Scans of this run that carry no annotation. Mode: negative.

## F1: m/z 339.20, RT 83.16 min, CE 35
170.033:14 183.065:258 184.082:36 196.977:16 198.081:12 267.023:13 283.318:18 285.185:13 294.752:32 297.025:16 303.015:11 321.296:999 323.385:110

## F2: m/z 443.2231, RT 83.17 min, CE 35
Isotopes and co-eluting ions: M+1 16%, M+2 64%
194.969:145 229.121:85 235.263:111 259.253:157 279.264:169 282.311:132 299.260:348 315.666:152 335.773:79 337.277:105 351.360:84 353.339:636 355.303:405 370.887:88 383.390:198 385.186:387 387.346:674 388.736:139 397.009:167 399.202:578 400.254:84 401.188:98 406.381:213 407.337:231 415.674:181 422.431:161 424.180:265 425.472:999

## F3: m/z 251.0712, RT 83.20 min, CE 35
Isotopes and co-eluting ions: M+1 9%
123.059:61 157.053:42 168.971:34 179.132:122 182.159:89 183.022:241 192.937:124 204.848:133 208.209:151 210.108:46 212.898:50 214.948:999 220.941:198 221.966:39 223.267:455 224.051:33 225.206:49 233.154:614 235.001:178

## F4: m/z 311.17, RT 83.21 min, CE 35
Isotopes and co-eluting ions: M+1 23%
141.044:12 166.981:20 170.075:33 171.182:12 183.022:917 184.046:112 184.874:10 197.068:125 197.985:61 211.146:45 212.107:47 223.230:15 225.065:57 239.172:63 241.187:44 243.174:23 245.126:16 247.159:51 253.284:41 255.245:11 263.008:12 264.947:21 266.161:14 267.327:213 283.297:27 291.882:10 293.234:999 294.153:34

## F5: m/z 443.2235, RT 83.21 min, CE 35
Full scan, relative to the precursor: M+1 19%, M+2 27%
179.060:60 186.013:122 199.134:121 226.984:190 256.848:68 264.065:135 271.121:129 292.805:177 297.204:182 320.297:62 328.054:102 347.208:87 351.067:149 353.005:72 359.225:117 368.173:161 369.146:115 379.304:138 385.154:78 397.274:651 399.014:185 401.166:158 405.297:228 406.019:65 407.375:385 408.433:71 411.877:143 425.278:999

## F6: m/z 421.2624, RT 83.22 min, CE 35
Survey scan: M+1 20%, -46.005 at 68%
151.112:101 170.804:56 184.014:28 184.805:73 240.961:68 259.921:69 267.191:28 301.044:51 319.117:33 335.150:76 336.829:43 340.225:54 349.410:88 351.208:58 352.708:86 361.235:42 373.133:111 374.978:157 377.238:293 378.364:104 380.073:51 385.371:210 386.083:139 390.953:33 403.334:999 405.073:58 415.141:49 417.240:42

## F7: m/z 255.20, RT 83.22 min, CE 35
92.959:14 111.126:14 129.061:29 139.149:29 140.941:45 153.142:62 164.961:11 167.149:36 177.177:11 181.015:69 183.190:118 195.167:98 207.206:56 208.949:59 211.221:712 219.104:155 219.902:24 225.109:29 227.242:27 237.176:999 237.981:59 239.137:110 249.248:10

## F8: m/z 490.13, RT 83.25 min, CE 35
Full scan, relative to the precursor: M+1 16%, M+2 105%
264.143:18 276.275:48 289.108:21 291.959:23 302.117:13 308.149:12 329.119:13 350.079:11 396.335:12 401.480:14 406.332:28 407.497:30 417.951:16 428.292:21 436.304:19 443.174:23 444.040:23 446.292:45 454.225:999 457.430:37 460.973:32 463.762:10 472.104:76 473.035:26 474.983:22

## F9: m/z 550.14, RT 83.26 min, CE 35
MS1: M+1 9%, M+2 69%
201.837:146 217.864:49 219.886:999 240.070:50 271.127:50 287.141:105 322.719:66 396.991:85 404.191:114 420.245:83 422.318:50 454.252:998 461.442:50 464.299:118 465.097:77 466.297:64 489.816:100 492.172:128 493.994:67 503.558:56 505.291:70 512.547:173 514.248:921 529.629:55 531.494:86 532.248:228 535.031:263 545.052:62

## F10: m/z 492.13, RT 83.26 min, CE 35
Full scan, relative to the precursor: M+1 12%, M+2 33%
269.237:11 280.070:13 301.103:19 307.173:14 318.303:43 355.345:20 360.267:17 406.346:20 429.494:25 432.008:15 444.495:33 445.467:36 446.107:18 451.105:21 453.282:36 454.265:435 455.530:113 456.383:999 457.240:59 464.180:14 473.273:124 474.485:194 475.445:162 477.091:18

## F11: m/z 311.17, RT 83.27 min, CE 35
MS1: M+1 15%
92.935:13 119.133:14 169.100:10 169.967:56 180.982:17 182.969:706 183.987:87 185.166:12 195.105:31 197.129:86 198.117:23 209.227:11 211.099:48 212.139:30 220.994:14 225.168:75 227.105:22 229.087:12 237.060:23 239.193:42 240.198:28 247.245:113 249.288:73 269.306:61 270.968:13 275.140:20 281.253:15 293.242:999

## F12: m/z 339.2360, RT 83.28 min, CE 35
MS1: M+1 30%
169.979:10 183.045:251 183.985:38 196.887:18 212.061:23 243.152:23 245.306:15 270.977:28 277.247:15 279.097:14 295.215:35 303.358:17 321.243:999

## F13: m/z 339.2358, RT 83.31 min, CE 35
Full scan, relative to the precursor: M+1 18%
169.918:16 182.977:173 183.965:17 197.011:11 224.928:19 243.961:11 254.970:18 267.831:11 275.295:34 279.894:12 295.299:45 297.284:13 311.166:20 321.252:999 323.333:139

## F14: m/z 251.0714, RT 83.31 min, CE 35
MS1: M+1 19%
108.949:69 135.002:61 141.133:279 145.136:34 150.087:27 153.174:64 160.891:59 177.061:43 178.896:53 183.170:109 184.815:50 192.990:172 195.223:327 206.141:144 208.178:170 209.143:641 214.837:999 216.064:260 220.205:40 221.020:30 223.216:496 233.075:822 233.773:27 235.163:106 236.049:89

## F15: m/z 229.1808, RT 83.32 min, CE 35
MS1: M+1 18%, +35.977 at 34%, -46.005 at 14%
83.079:61 86.889:19 103.083:60 115.045:51 149.168:60 156.928:102 167.214:51 169.068:128 180.982:47 183.217:504 184.949:333 199.222:116 202.980:33 210.984:999 213.163:96

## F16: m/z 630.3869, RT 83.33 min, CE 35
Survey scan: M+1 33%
257.176:302 268.229:97 283.328:207 293.012:164 312.295:70 333.378:88 337.005:833 384.112:77 399.237:103 404.187:174 465.501:336 475.906:221 503.348:155 508.549:82 525.601:80 539.730:221 546.184:86 558.940:104 561.765:166 568.746:215 569.381:238 572.833:117 574.795:151 584.103:281 586.649:394 594.135:365 595.380:129 612.061:999

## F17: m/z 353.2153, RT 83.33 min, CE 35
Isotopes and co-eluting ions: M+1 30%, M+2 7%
127.144:16 147.119:14 181.009:30 183.036:19 183.876:17 185.141:13 208.909:14 223.065:24 246.898:14 251.205:23 257.247:26 259.217:187 267.213:17 269.122:22 276.238:16 277.267:21 291.219:24 295.289:29 306.958:27 309.313:87 311.252:15 316.281:17 317.163:39 325.272:23 335.293:999 336.269:56 337.292:314 344.941:21

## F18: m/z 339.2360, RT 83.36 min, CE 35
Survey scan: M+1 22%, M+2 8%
128.853:12 183.065:198 184.018:36 196.776:17 198.003:37 199.151:22 224.835:12 262.789:17 277.202:10 281.275:21 282.702:12 285.110:16 293.099:21 302.297:13 302.986:51 309.009:14 321.246:999 321.961:20 323.341:166

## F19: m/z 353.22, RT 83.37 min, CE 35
171.163:11 182.840:28 183.882:28 223.227:15 237.264:28 240.197:10 241.261:23 255.244:13 257.130:24 257.773:20 259.190:108 281.106:14 293.150:11 308.223:13 309.350:59 317.082:21 324.281:14 334.081:14 335.267:999 336.320:24 337.207:255 338.166:17

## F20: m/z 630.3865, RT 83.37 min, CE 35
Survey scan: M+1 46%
193.035:102 226.190:999 239.165:81 239.911:149 254.174:187 284.268:66 293.093:145 299.050:264 319.398:105 387.403:141 449.213:138 465.057:233 482.346:364 501.430:122 509.176:80 546.185:484 557.414:88 562.553:188 568.623:140 575.330:66 584.128:117 586.776:329 587.426:194 592.709:101 594.381:324 595.121:75 612.005:653 612.782:102

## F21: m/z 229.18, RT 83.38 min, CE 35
93.027:44 113.077:36 115.115:14 141.060:15 143.103:67 147.124:24 156.946:91 167.009:79 168.974:50 173.163:23 173.955:29 183.122:278 185.075:155 188.132:10 192.935:133 209.195:63 211.106:999 213.162:267 214.227:37

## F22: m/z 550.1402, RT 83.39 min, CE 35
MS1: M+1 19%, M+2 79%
177.865:39 180.778:67 201.890:60 202.920:57 207.769:58 219.895:609 252.958:54 293.228:48 357.045:39 396.323:80 405.482:39 419.951:62 425.279:112 447.393:72 453.382:90 454.206:999 462.534:50 481.267:35 494.197:90 504.338:56 505.209:152 507.480:36 513.118:80 514.191:636 518.761:50 523.415:35 531.617:372 532.475:35

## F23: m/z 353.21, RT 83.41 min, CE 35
181.004:10 183.040:21 241.255:33 259.273:47 277.180:17 291.767:24 305.257:62 308.365:22 309.277:17 317.021:18 318.022:11 325.147:46 332.923:16 335.315:999 337.345:257

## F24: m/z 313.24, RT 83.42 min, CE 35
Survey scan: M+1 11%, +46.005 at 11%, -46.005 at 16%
130.047:13 156.988:27 171.118:14 183.122:58 185.185:37 186.075:18 197.233:126 211.177:29 218.954:23 223.262:13 227.183:27 231.205:27 247.098:25 249.248:23 253.187:105 257.202:33 267.211:87 268.867:133 271.235:20 274.923:30 277.344:33 281.186:16 285.172:31 286.222:53 293.050:15 295.242:999 297.205:222 298.184:28

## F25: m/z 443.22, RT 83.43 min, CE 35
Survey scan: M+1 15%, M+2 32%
171.043:94 187.167:101 221.262:98 235.188:193 255.198:250 259.303:108 287.360:103 299.330:118 323.037:154 343.176:661 353.306:486 371.205:362 375.938:184 379.208:130 381.404:98 387.247:259 391.278:112 396.442:262 397.244:508 398.371:380 399.268:530 399.931:160 401.190:89 405.774:94 415.335:131 421.477:141 425.209:999 426.033:168

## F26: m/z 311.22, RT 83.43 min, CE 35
153.148:10 170.026:48 182.906:715 184.020:154 193.097:13 194.999:26 197.047:87 198.066:71 209.164:26 211.197:21 212.983:32 217.069:26 225.151:27 226.159:34 227.150:21 231.220:13 239.058:67 240.009:22 241.249:11 247.275:38 253.228:23 265.185:46 267.251:256 269.326:80 281.314:32 283.152:35 291.168:15 293.227:999

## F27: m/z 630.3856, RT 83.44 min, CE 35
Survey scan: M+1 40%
241.191:229 266.326:82 268.915:68 283.043:366 284.162:110 293.136:87 386.451:115 431.921:252 487.515:999 513.523:73 540.027:101 547.300:108 568.545:744 584.303:494 586.138:825 587.248:144 589.145:119 593.997:571 603.835:214 612.236:261 613.335:66

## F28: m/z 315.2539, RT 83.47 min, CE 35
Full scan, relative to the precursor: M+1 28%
155.074:22 170.937:74 229.063:11 239.170:16 243.004:15 249.284:19 269.175:18 271.116:40 271.854:21 295.361:42 297.257:999 298.029:78 301.043:10

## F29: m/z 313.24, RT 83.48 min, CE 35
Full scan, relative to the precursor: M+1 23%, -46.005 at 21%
92.968:26 129.954:26 131.974:16 139.014:32 141.049:18 166.921:21 173.071:24 183.143:34 184.017:39 184.924:92 186.173:36 205.018:17 211.903:25 212.902:19 227.250:38 229.272:17 253.307:33 265.041:98 267.162:137 269.209:523 270.073:32 272.071:36 277.052:45 283.112:20 285.205:62 293.228:37 295.249:999 297.281:122

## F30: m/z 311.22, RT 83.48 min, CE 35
125.155:17 169.946:44 171.019:24 182.970:999 183.955:176 185.235:34 195.190:24 197.050:97 198.113:65 199.120:31 210.953:37 212.094:35 227.240:20 231.179:23 239.173:73 243.300:70 247.242:70 248.277:53 249.316:211 251.224:41 253.235:41 254.029:52 265.156:44 267.303:413 269.333:48 275.104:48 283.066:23 293.315:987

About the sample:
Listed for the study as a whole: food metagenome, blank sample
Instrument: LTQ-FT (Thermo Fisher Scientific)
Sample: organism: food metagenome; food: Yogurt
Dataset: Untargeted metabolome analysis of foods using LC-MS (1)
